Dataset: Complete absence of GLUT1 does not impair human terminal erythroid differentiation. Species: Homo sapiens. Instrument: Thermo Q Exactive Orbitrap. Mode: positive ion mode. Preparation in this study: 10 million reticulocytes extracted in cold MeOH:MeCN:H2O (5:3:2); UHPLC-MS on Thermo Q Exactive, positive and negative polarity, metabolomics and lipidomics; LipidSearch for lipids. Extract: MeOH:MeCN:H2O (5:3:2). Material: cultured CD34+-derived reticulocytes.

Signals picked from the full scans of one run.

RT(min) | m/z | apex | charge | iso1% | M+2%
2.12 | 224.063 | 3.9e5 | - | - | -
2.12 | 239.127 | 3.4e5 | - | - | -
2.13 | 170.096 | 3.1e5 | 1 | 11 | -
2.15 | 85.040 | 7.3e5 | - | - | -
2.15 | 81.045 | 4.9e5 | - | - | -
2.15 | 100.064 | 3.8e5 | - | - | -
2.15 | 99.056 | 3.4e5 | - | - | -
2.15 | 85.077 | 3.2e5 | - | - | -
2.16 | 400.378 | 5.4e5 | 1 | 27 | 3
2.16 | 182.009 | 3.1e5 | - | - | -
2.22 | 85.040 | 7.4e5 | 1 | 3 | -
2.22 | 81.045 | 6.1e5 | 1 | 5 | -
2.22 | 243.135 | 5.1e5 | 1 | 15 | -
2.22 | 99.056 | 3.7e5 | 1 | 5 | -
2.22 | 100.063 | 3.6e5 | 1 | 4 | -
2.22 | 395.362 | 5.8e5 | 1 | 26 | -
2.22 | 267.171 | 4.3e5 | 1 | 13 | -
2.22 | 85.077 | 3.1e5 | 1 | 4 | -
2.24 | 371.101 | 2.5e6 | 1 | 29 | 18
2.24 | 297.082 | 2.2e6 | - | - | -
2.24 | 223.063 | 2.0e6 | 1 | 3 | 9
2.24 | 389.111 | 1.9e6 | 1 | 29 | 17
2.24 | 411.093 | 1.2e6 | 1 | 30 | 18
2.24 | 149.045 | 1.0e6 | 1 | 4 | 7
2.24 | 190.071 | 6.5e5 | 1 | 6 | 7
2.24 | 298.081 | 4.1e5 | - | - | -
2.24 | 167.055 | 3.8e5 | - | - | -
2.24 | 281.050 | 3.7e5 | - | - | -
2.24 | 224.063 | 2.8e5 | 1 | 6 | -
2.24 | 299.079 | 2.7e5 | 1 | 13 | -
2.28 | 281.172 | 3.8e5 | - | - | -
2.29 | 301.140 | 7.9e5 | 1 | 18 | -
2.29 | 149.023 | 5.6e5 | 1 | 9 | -
2.29 | 279.159 | 3.0e5 | 1 | 17 | -
2.31 | 338.341 | 1.6e6 | 1 | 24 | 3
2.37 | 637.493 | 3.0e5 | 1 | 44 | -
2.40 | 85.040 | 7.7e5 | 1 | 3 | -
2.40 | 81.045 | 6.1e5 | 1 | 4 | -
2.40 | 99.056 | 3.6e5 | 1 | 4 | -
2.40 | 100.064 | 3.4e5 | 1 | 5 | -
2.40 | 85.077 | 2.8e5 | 1 | 5 | -
2.41 | 223.063 | 2.0e6 | 1 | 4 | 10
2.41 | 297.082 | 1.8e6 | - | - | -
2.41 | 371.101 | 1.5e6 | 1 | 29 | 17
2.41 | 149.045 | 7.7e5 | 1 | 4 | 7
2.41 | 190.071 | 5.3e5 | 1 | 6 | 8
2.41 | 281.050 | 4.0e5 | - | - | -
2.41 | 167.055 | 3.2e5 | - | - | -
2.41 | 298.081 | 3.2e5 | - | - | -
2.41 | 224.063 | 2.8e5 | - | - | -
2.41 | 463.130 | 3.2e6 | 1 | 41 | 24
2.41 | 485.112 | 2.2e6 | 1 | 40 | 24
2.41 | 445.119 | 1.4e6 | 1 | 38 | 25
2.41 | 480.156 | 1.3e6 | 1 | 40 | 24
2.41 | 508.188 | 9.7e5 | 1 | 40 | 24
2.41 | 501.085 | 3.3e5 | 1 | 38 | 30
2.42 | 758.568 | 6.0e5 | 1 | 48 | -
2.42 | 752.557 | 3.4e5 | 1 | 48 | 13
2.45 | 679.416 | 1.1e6 | 1 | 46 | 11
2.45 | 674.461 | 8.2e5 | 1 | 43 | 10
2.47 | 524.370 | 1.3e6 | 1 | 29 | 5
2.47 | 546.352 | 3.9e5 | 1 | 31 | 5
2.49 | 398.232 | 3.1e6 | 1 | 26 | 3
2.50 | 468.389 | 2.8e5 | 1 | 25 | 4
2.51 | 429.318 | 3.0e5 | 1 | 24 | 3
2.54 | 349.282 | 6.3e5 | 1 | 20 | -
2.54 | 327.300 | 5.9e5 | 1 | 20 | -
2.65 | 482.404 | 2.8e5 | 1 | 28 | 5
2.66 | 443.333 | 3.3e5 | 1 | 25 | 4
2.66 | 438.378 | 2.8e5 | 1 | 24 | 4
2.67 | 394.352 | 3.1e5 | 1 | 24 | 3
2.67 | 399.307 | 3.0e5 | 1 | 25 | 4
2.67 | 85.040 | 2.8e5 | - | - | -
2.68 | 355.281 | 3.1e5 | 1 | 21 | 2
2.68 | 223.063 | 2.9e5 | 1 | 4 | 11
2.69 | 554.175 | 1.6e6 | 1 | 48 | 32
2.69 | 371.100 | 1.4e6 | 1 | 28 | 16
2.69 | 559.130 | 7.1e5 | 1 | 46 | 32
2.69 | 582.206 | 6.3e5 | 1 | 48 | 29
2.76 | 740.521 | 9.4e5 | 1 | 45 | 14
2.90 | 355.331 | 2.9e5 | 1 | 24 | -
2.90 | 377.313 | 2.8e5 | 1 | 21 | 3
2.99 | 110.020 | 3.4e5 | - | - | -
3.08 | 536.164 | 2.1e6 | 1 | 48 | 31
3.11 | 628.193 | 5.0e5 | 1 | 53 | 36
3.12 | 369.351 | 9.9e5 | 1 | 30 | 4
3.12 | 782.567 | 4.9e5 | 1 | 49 | -
3.12 | 780.550 | 4.3e5 | 1 | 46 | -
3.13 | 804.549 | 4.2e5 | 1 | 48 | 28
3.29 | 83.061 | 8.0e5 | - | - | -
3.29 | 126.103 | 2.6e5 | 1 | 7 | 3
3.30 | 256.263 | 3.5e5 | 1 | 18 | -
3.30 | 179.092 | 3.2e5 | - | - | -
3.30 | 123.079 | 2.9e5 | - | - | -
3.34 | 111.092 | 2.8e5 | - | - | -
3.35 | 85.077 | 7.2e5 | 1 | 5 | -
3.38 | 85.040 | 1.3e6 | 1 | 3 | -
3.38 | 100.064 | 6.0e5 | 1 | 4 | -
3.38 | 99.056 | 5.7e5 | 1 | 4 | -
3.38 | 140.082 | 3.9e5 | - | - | -
3.38 | 72.069 | 3.6e5 | - | - | -
3.38 | 113.071 | 3.0e5 | - | - | -
3.39 | 81.045 | 1.2e6 | 1 | 5 | -
3.59 | 413.265 | 6.4e5 | 1 | 25 | 4
3.59 | 391.283 | 3.3e5 | 1 | 25 | -
3.67 | 123.079 | 6.6e5 | - | - | -
3.67 | 82.053 | 4.8e5 | - | - | -
3.68 | 367.336 | 7.6e5 | 1 | 29 | 4
3.71 | 467.101 | 2.8e5 | 1 | 38 | 23
3.72 | 124.087 | 1.5e6 | 1 | 6 | -
3.72 | 102.128 | 7.1e5 | 1 | 6 | -
3.72 | 939.594 | 5.4e5 | 1 | 60 | 21
3.72 | 74.097 | 4.4e5 | 1 | 5 | -
3.72 | 80.949 | 2.9e5 | - | - | -
3.73 | 144.982 | 3.2e6 | 1 | 4 | 44
3.73 | 247.166 | 2.3e6 | 1 | 13 | 1
3.73 | 226.951 | 7.8e5 | 1 | 3 | -
3.73 | 90.977 | 7.3e5 | - | - | -
3.73 | 158.964 | 4.1e5 | - | - | -
3.73 | 165.113 | 3.1e5 | 1 | 9 | -
3.73 | 216.923 | 3.1e5 | - | - | -
3.73 | 69.046 | 2.6e5 | - | - | -
3.74 | 145.170 | 1.2e6 | 1 | 8 | -
3.74 | 100.113 | 1.1e6 | - | - | -
3.74 | 230.140 | 9.0e5 | 1 | 12 | -
3.74 | 241.203 | 3.4e5 | - | - | -
3.74 | 370.246 | 3.4e5 | - | - | -
3.74 | 173.201 | 3.2e5 | - | - | -
3.76 | 82.538 | 5.9e5 | - | - | -
3.76 | 132.041 | 3.8e5 | - | - | -
3.76 | 291.890 | 3.2e5 | - | - | -
3.76 | 293.885 | 2.9e5 | - | - | -
3.76 | 173.067 | 2.8e5 | - | - | -
3.77 | 139.988 | 3.6e7 | 1 | 5 | 40
3.77 | 184.985 | 8.1e6 | 1 | 5 | 39
3.77 | 207.017 | 6.6e6 | 1 | 8 | 40
3.77 | 131.533 | 6.1e6 | - | - | -
3.77 | 111.522 | 6.0e6 | - | - | -
3.77 | 165.991 | 5.5e6 | 1 | 6 | 41
3.77 | 94.046 | 4.5e6 | - | - | -
3.77 | 181.014 | 3.5e6 | 1 | 5 | 37
3.77 | 132.531 | 2.1e6 | - | - | -
3.77 | 143.981 | 2.0e6 | - | - | -
3.77 | 223.988 | 1.4e6 | - | - | -
3.77 | 123.040 | 1.1e6 | 1 | 12 | 11
3.77 | 112.518 | 9.0e5 | - | - | -
3.77 | 125.972 | 7.6e5 | - | - | -
3.77 | 151.035 | 7.2e5 | 1 | 17 | 16
3.77 | 226.012 | 7.2e5 | - | - | -
3.77 | 95.044 | 6.8e5 | - | - | -
3.77 | 758.568 | 6.4e5 | 1 | 49 | 13
3.77 | 703.574 | 6.3e5 | 1 | 35 | -
3.77 | 142.983 | 6.3e5 | - | - | -
3.77 | 132.035 | 6.0e5 | - | - | -
3.77 | 140.985 | 5.9e5 | - | - | -
3.77 | 102.536 | 5.6e5 | - | - | -
3.77 | 122.547 | 5.2e5 | - | - | -
3.77 | 94.546 | 4.8e5 | - | - | -
3.77 | 330.915 | 4.6e5 | - | - | -
3.77 | 145.980 | 4.5e5 | - | - | -
3.77 | 208.015 | 4.3e5 | - | - | -
3.77 | 185.983 | 3.9e5 | - | - | -
3.77 | 332.916 | 3.7e5 | - | - | -
3.77 | 113.519 | 3.6e5 | - | - | -
3.77 | 94.547 | 3.5e5 | - | - | -
3.77 | 334.911 | 3.3e5 | - | - | -
3.77 | 133.530 | 3.3e5 | - | - | -
3.77 | 127.968 | 3.3e5 | - | - | -
3.77 | 211.010 | 3.1e5 | - | - | -
3.77 | 228.007 | 2.9e5 | - | - | -
3.77 | 111.020 | 7.1e7 | - | - | -
3.77 | 112.018 | 2.8e7 | 1 | 0 | 3
3.77 | 102.034 | 5.2e6 | - | - | -
3.77 | 113.017 | 4.0e6 | - | - | -
3.77 | 111.519 | 2.6e6 | - | - | -
3.77 | 109.522 | 2.2e6 | - | - | -
3.77 | 112.520 | 2.1e6 | - | - | -
3.77 | 73.533 | 1.5e6 | - | - | -
3.77 | 140.996 | 1.4e6 | - | - | -
3.77 | 125.986 | 1.1e6 | - | - | -
3.77 | 100.957 | 9.3e5 | - | - | -
3.77 | 167.013 | 8.9e5 | - | - | -
3.77 | 142.991 | 5.7e5 | - | - | -
3.77 | 178.990 | 4.7e5 | - | - | -
3.77 | 188.978 | 4.4e5 | - | - | -
3.77 | 181.988 | 4.3e5 | - | - | -
3.77 | 153.993 | 3.6e5 | - | - | -
3.77 | 343.285 | 3.1e5 | 2 | 50 | -
3.77 | 162.993 | 2.9e5 | - | - | -
3.77 | 169.984 | 2.9e5 | - | - | -
3.77 | 93.504 | 2.8e5 | - | - | -
3.78 | 90.507 | 2.0e7 | - | - | -
3.78 | 91.505 | 8.1e6 | - | - | -
3.78 | 81.521 | 3.5e6 | - | - | -
3.78 | 98.962 | 2.7e6 | - | - | -
3.78 | 143.959 | 2.2e6 | 1 | 6 | 38
3.78 | 124.965 | 1.9e6 | - | - | -
3.78 | 126.968 | 1.8e6 | - | - | -
3.78 | 126.960 | 8.2e5 | - | - | -
3.78 | 128.963 | 7.2e5 | - | - | -
